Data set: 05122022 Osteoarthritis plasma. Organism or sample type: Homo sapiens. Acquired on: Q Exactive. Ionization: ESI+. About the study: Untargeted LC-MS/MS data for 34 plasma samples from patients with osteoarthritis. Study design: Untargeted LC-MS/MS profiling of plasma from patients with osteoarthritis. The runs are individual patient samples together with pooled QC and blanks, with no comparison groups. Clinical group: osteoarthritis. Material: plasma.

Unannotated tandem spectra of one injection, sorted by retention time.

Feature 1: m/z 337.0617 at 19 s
major, >30% | 337.0620
moderate, 5-30% | 132.0032 138.0525 146.0189 175.0454 178.0087 203.0767 204.0244 217.0560 221.0874 233.0510 247.0668 279.0565
minor, <5% | 62.9822 103.9844 160.0344 164.0294 189.0611 221.0533 235.0661 261.0462 265.0649

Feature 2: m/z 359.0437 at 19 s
major, >30% | 269.0486 359.0440
moderate, 5-30% | 62.9822 132.0031 199.9906 204.0243 255.0330 257.0486 287.0592 301.0387
minor, <5% | 134.0189 138.0527 146.0189 160.0344 175.0450 189.0614 226.0061 243.0327 271.0639 283.0281 313.0380 315.0537

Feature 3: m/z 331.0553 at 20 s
major, >30% | 225.0548 243.0654 287.0552 331.0529
moderate, 5-30% | 56.9653 125.1073 144.0331 164.0232 181.0650 199.0753 251.0340 261.0764 269.0447 305.0657
minor, <5% | 142.0179 146.0122 172.0282 183.0446 201.0545 207.0448 213.0543 217.0857

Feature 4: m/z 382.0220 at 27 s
major, >30% | 134.0600 224.0006
moderate, 5-30% | 266.0108 313.3295
minor, <5% | 72.0116 124.0856 195.0584 205.9902 222.7838

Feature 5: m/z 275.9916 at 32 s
major, >30% | 196.0348
moderate, 5-30% | 121.0286 275.9920
minor, <5% | 58.9085 114.9909 124.1642

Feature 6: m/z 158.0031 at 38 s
major, >30% | 97.0077 106.9920 125.0026
moderate, 5-30% | 78.9972
minor, <5% | 129.9790 130.0072 158.0035

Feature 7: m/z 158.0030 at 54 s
major, >30% | 97.0077 106.9920 125.0026
moderate, 5-30% | 78.9972
minor, <5% | 60.9871 112.1122 129.9789 130.0077 158.0033

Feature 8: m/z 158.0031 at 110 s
major, >30% | 97.0077 106.9920 125.0026
moderate, 5-30% | 78.9973
minor, <5% | 60.9869 130.0079 158.0031

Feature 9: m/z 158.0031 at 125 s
major, >30% | 97.0077 106.9920 125.0026
moderate, 5-30% | 78.9973
minor, <5% | 129.9792 130.0081 148.0180 158.0033

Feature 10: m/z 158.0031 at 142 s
major, >30% | 97.0077 106.9920 125.0026
moderate, 5-30% | 78.9973
minor, <5% | 130.0081 158.0031

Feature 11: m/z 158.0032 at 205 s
major, >30% | 97.0077 106.9920 125.0026
moderate, 5-30% | 78.9973
minor, <5% | 130.0082 148.0183 158.0028

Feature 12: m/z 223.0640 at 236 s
major, >30% | 223.0636
moderate, 5-30% | 84.9599 95.0855 105.0331 107.0853 109.1012 123.0807 129.0541 165.1270 199.9969 209.0116

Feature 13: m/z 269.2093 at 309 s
major, >30% | 269.2090
moderate, 5-30% | 123.0419 177.1692 181.0837 231.8909 254.2316
minor, <5% | 53.9719

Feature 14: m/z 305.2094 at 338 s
major, >30% | 90.9767 305.2094
moderate, 5-30% | 51.9291
minor, <5% | 51.9643

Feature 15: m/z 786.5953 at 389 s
major, >30% | 184.0733
moderate, 5-30% | 86.0964 124.9992 185.0768
minor, <5% | 87.0999 305.0386
